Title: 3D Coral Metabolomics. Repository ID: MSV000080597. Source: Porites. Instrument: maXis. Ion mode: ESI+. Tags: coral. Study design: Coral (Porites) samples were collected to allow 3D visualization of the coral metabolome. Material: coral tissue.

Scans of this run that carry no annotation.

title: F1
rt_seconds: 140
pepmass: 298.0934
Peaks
[93.0560,0.14]
[100.8617,0.16]
[115.9897,0.14]
[119.0227,0.26]
[120.0260,0.10]
[128.8828,0.18]
[136.0523,1.00]
[136.0834,0.13]
[137.0557,0.13]
[138.0548,0.16]
[219.9426,0.13]
[223.0224,0.12]
[236.9644,0.13]
[281.8395,0.13]

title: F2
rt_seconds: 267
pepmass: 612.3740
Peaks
[90.9413,0.16]
[94.0600,0.16]
[104.0941,0.72]
[106.0136,0.12]
[132.0917,0.15]
[157.0428,0.14]
[250.0042,0.18]
[305.0877,0.13]
[312.8940,0.16]
[326.9593,0.12]
[388.2353,0.16]
[500.5579,0.13]
[534.8328,0.16]
[612.3743,1.00]

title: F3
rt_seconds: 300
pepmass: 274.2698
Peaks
[86.0433,0.10]
[88.0609,0.21]
[91.0360,0.12]
[102.0791,0.11]
[106.0729,0.10]
[135.0302,0.09]
[148.0795,0.12]
[150.0372,0.11]
[175.0658,0.09]
[178.0693,0.10]
[210.2087,0.09]
[231.2553,0.09]
[256.2606,0.30]
[274.2679,1.00]

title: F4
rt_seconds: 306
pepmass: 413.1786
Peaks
[94.0522,0.14]
[127.0836,0.13]
[162.1053,0.13]
[172.0774,0.14]
[227.1202,0.15]
[246.2276,0.15]
[262.2464,1.00]
[263.2538,0.25]
[264.2583,0.14]
[282.7982,0.15]
[290.1261,0.15]
[322.9897,0.45]
[340.9953,0.19]
[411.3635,0.19]

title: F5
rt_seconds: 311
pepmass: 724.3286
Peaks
[173.0935,0.10]
[227.0485,0.09]
[283.0146,0.37]
[302.8659,0.10]
[337.1081,0.09]
[375.0454,0.09]
[409.1601,0.12]
[418.0920,0.09]
[427.0626,0.55]
[428.0557,0.16]
[445.0688,1.00]
[446.0719,0.23]
[447.0691,0.12]
[724.3242,0.10]

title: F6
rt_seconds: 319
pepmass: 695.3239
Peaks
[105.0557,0.12]
[120.0719,0.12]
[123.1103,0.19]
[145.0486,0.11]
[165.0829,0.15]
[193.0472,0.11]
[199.0931,0.13]
[200.0367,0.11]
[252.0388,0.12]
[258.1826,0.12]
[316.1727,0.12]
[405.9229,0.12]
[655.1025,0.12]
[695.3204,1.00]

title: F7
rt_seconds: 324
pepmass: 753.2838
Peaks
[233.0266,0.13]
[293.1651,0.11]
[311.0664,0.10]
[328.0892,0.11]
[355.8753,0.13]
[366.7156,0.11]
[387.0203,0.13]
[413.0311,0.11]
[456.1051,0.17]
[473.1215,0.11]
[687.0206,0.12]
[695.3243,1.00]
[696.3317,0.63]
[697.3244,0.33]

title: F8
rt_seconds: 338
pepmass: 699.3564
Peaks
[132.0849,0.16]
[161.1324,0.30]
[172.0150,0.13]
[196.8833,0.13]
[221.0439,0.13]
[385.1918,0.14]
[398.2060,0.14]
[429.2704,0.15]
[443.1495,0.13]
[467.8175,0.15]
[537.3058,0.19]
[570.2091,0.14]
[628.2047,0.14]
[699.3547,1.00]

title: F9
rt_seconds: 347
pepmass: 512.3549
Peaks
[86.0803,0.12]
[97.0900,0.16]
[97.8654,0.13]
[104.0952,1.00]
[129.0410,0.13]
[132.0904,0.31]
[173.1222,0.13]
[178.0988,0.19]
[185.0325,0.14]
[242.0438,0.14]
[252.1401,0.12]
[349.2420,0.12]
[510.2860,0.21]
[512.3574,0.42]

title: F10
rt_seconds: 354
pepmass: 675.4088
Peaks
[117.0801,0.08]
[146.8569,0.08]
[277.1837,0.10]
[287.1477,0.09]
[318.3681,0.08]
[349.1949,1.00]
[350.2017,0.25]
[352.2020,0.10]
[359.2139,0.11]
[376.6720,0.11]
[455.9030,0.08]
[481.2413,0.08]
[499.2669,0.12]
[501.0384,0.08]

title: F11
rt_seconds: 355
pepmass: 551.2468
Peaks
[248.9946,0.13]
[261.2483,0.11]
[285.2366,0.13]
[287.2383,0.11]
[325.2321,1.00]
[326.2397,0.13]
[341.0392,0.11]
[343.1833,0.11]
[351.0535,0.10]
[367.2442,0.13]
[454.3037,0.10]
[474.2688,0.10]
[510.0394,0.12]
[551.2460,0.15]

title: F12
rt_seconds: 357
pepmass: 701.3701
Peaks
[122.0930,0.11]
[123.0703,0.11]
[171.1085,0.11]
[264.2415,0.10]
[270.9861,0.10]
[304.9968,0.10]
[361.2344,0.15]
[381.2297,0.10]
[383.2118,0.11]
[539.3094,0.12]
[549.0615,0.10]
[602.8113,0.12]
[677.1049,0.11]
[701.3701,1.00]

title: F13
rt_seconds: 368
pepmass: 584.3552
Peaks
[104.0943,0.12]
[108.0332,0.10]
[198.0905,0.09]
[283.0490,0.12]
[365.7524,0.09]
[369.1476,0.11]
[425.2761,0.17]
[481.2486,0.19]
[525.2834,1.00]
[526.2831,0.40]
[527.2807,0.15]
[559.3761,0.10]
[568.2925,0.11]
[584.3505,0.11]

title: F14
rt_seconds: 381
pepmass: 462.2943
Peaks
[95.0730,0.11]
[117.0628,0.13]
[143.0561,0.24]
[178.0667,0.15]
[207.0302,0.18]
[293.8662,0.13]
[319.1948,0.11]
[328.1787,0.12]
[355.1101,0.11]
[401.2395,0.19]
[402.2408,0.14]
[419.2537,1.00]
[420.2524,0.25]
[439.1827,0.13]

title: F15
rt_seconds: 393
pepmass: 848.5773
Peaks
[104.0947,0.21]
[445.2682,0.26]
[446.2716,0.06]
[447.2747,0.04]
[504.3415,1.00]
[505.3414,0.32]
[506.3480,0.06]

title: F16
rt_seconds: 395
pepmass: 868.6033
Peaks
[104.0941,0.21]
[379.7142,0.05]
[428.7557,0.05]
[445.2676,0.34]
[446.2790,0.12]
[462.2489,0.05]
[482.3567,0.15]
[504.3408,1.00]
[505.3454,0.43]
[507.3421,0.05]
[519.2709,0.05]
[523.2693,0.05]
[578.2784,0.05]
[673.1031,0.06]

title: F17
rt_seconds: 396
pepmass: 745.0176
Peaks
[57.8962,0.06]
[104.0943,0.31]
[140.0592,0.05]
[169.0397,0.05]
[423.2246,0.05]
[445.2671,0.21]
[464.3451,0.05]
[482.3622,0.08]
[483.3622,0.07]
[501.3506,0.06]
[503.3228,0.06]
[504.3390,1.00]
[504.4518,0.05]
[505.3462,0.19]

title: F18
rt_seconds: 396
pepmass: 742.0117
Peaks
[80.9354,0.10]
[104.0938,0.12]
[304.1643,0.14]
[373.2148,0.12]
[395.2202,0.11]
[482.3602,0.12]
[493.5724,0.13]
[504.3409,1.00]
[505.3456,0.24]
[560.3025,0.12]
[562.2969,0.19]
[595.2947,0.11]
[678.0833,0.14]
[683.0305,0.12]

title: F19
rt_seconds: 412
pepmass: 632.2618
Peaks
[80.9335,0.20]
[104.0943,1.00]
[118.0650,0.20]
[140.0309,0.18]
[145.0555,0.19]
[145.0938,0.17]
[165.9625,0.19]
[202.9966,0.19]
[285.1697,0.18]
[327.1855,0.21]
[328.1927,0.21]
[338.1783,0.18]
[457.2659,0.67]
[516.3399,0.42]

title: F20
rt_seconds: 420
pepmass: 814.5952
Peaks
[198.0441,0.08]
[294.3133,0.09]
[312.3196,0.06]
[313.3300,0.05]
[349.2706,0.41]
[350.2733,0.24]
[351.2766,0.07]
[423.2869,0.09]
[448.3130,0.13]
[451.3382,0.06]
[466.3262,1.00]
[467.3267,0.38]
[469.3459,0.05]
[488.3098,0.06]

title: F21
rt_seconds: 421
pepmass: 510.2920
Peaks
[124.9239,0.27]
[155.0013,0.19]
[167.9715,0.72]
[168.0254,0.18]
[181.9676,0.16]
[185.9728,0.17]
[391.3015,0.18]
[449.2401,1.00]
[450.2434,0.48]
[450.2912,0.17]
[467.2416,0.30]
[467.3181,0.19]
[468.2596,0.16]
[510.2894,0.88]

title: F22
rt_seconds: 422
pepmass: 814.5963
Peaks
[171.0565,0.15]
[349.2704,0.49]
[379.8221,0.16]
[445.2731,0.21]
[446.2737,0.19]
[448.3157,0.28]
[458.2437,0.14]
[466.3239,1.00]
[467.3300,0.31]
[488.3127,0.21]
[510.2840,0.18]
[526.2694,0.14]
[542.3606,0.14]
[668.1704,0.15]

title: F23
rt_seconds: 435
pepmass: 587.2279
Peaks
[109.0855,0.08]
[167.0374,0.07]
[455.2219,0.13]
[481.1959,0.08]
[482.2017,0.09]
[483.2133,0.31]
[484.2130,0.13]
[484.2424,0.15]
[496.1854,0.11]
[511.2147,0.22]
[527.2031,0.25]
[543.2377,0.13]
[544.2354,0.09]
[587.2268,1.00]

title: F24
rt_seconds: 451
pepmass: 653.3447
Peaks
[105.0578,0.10]
[163.0993,0.14]
[235.1407,0.14]
[337.0983,0.13]
[531.3166,0.13]
[549.3403,0.12]
[554.3344,0.12]
[575.3138,0.36]
[575.4035,0.11]
[576.3226,0.19]
[593.3243,0.22]
[594.3309,0.10]
[635.3280,0.24]
[653.3438,1.00]

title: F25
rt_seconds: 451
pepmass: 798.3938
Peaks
[151.0040,0.25]
[165.1010,0.10]
[167.0340,0.25]
[167.0847,0.09]
[168.0297,1.00]
[168.0722,0.10]
[169.0271,0.12]
[184.0640,0.25]
[201.0870,0.11]
[211.1440,0.11]
[470.2633,0.10]
[535.3251,0.10]
[653.3422,0.45]
[654.3477,0.14]

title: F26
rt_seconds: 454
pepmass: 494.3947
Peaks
[85.0101,0.09]
[137.0594,0.09]
[150.0599,0.57]
[151.0057,0.10]
[151.0888,0.09]
[167.0685,0.12]
[168.0708,1.00]
[170.0729,0.08]
[190.0455,0.09]
[224.0987,0.12]
[225.0968,0.08]
[231.1286,0.08]
[265.0927,0.09]
[494.4001,0.37]

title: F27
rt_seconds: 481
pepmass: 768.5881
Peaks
[98.9740,0.17]
[184.0661,1.00]
[185.0689,0.18]
[254.8200,0.42]
[258.8116,0.21]
[260.8023,0.25]
[330.9219,0.17]
[367.7872,0.18]
[374.7401,0.18]
[400.6936,0.18]
[430.6994,0.33]
[446.6788,0.18]
[448.6631,0.24]
[546.6005,0.23]

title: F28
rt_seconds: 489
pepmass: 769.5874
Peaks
[80.9319,0.14]
[96.9079,0.16]
[137.0779,0.11]
[173.1274,0.12]
[184.0650,1.00]
[256.8182,0.14]
[277.8391,0.12]
[372.7387,0.26]
[428.6876,0.11]
[430.6894,0.15]
[492.6648,0.14]
[546.6160,0.11]
[606.5623,0.12]
[634.4728,0.11]

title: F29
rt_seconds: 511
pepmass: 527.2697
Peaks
[89.0458,0.08]
[124.9269,0.08]
[166.9400,0.08]
[168.0309,0.08]
[184.9444,0.08]
[196.9559,0.09]
[198.0119,0.09]
[251.9663,0.08]
[385.2466,0.08]
[393.2276,0.08]
[449.2393,1.00]
[450.2438,0.16]
[451.2498,0.25]
[452.2608,0.13]

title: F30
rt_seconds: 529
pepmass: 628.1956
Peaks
[167.0469,0.17]
[222.0708,0.18]
[223.0553,0.33]
[224.0530,0.18]
[285.0080,0.25]
[297.0811,0.18]
[299.0551,0.60]
[355.0659,0.52]
[356.0682,0.24]
[359.0298,0.29]
[371.0983,0.28]
[373.0880,0.21]
[455.2475,0.39]
[626.5342,1.00]
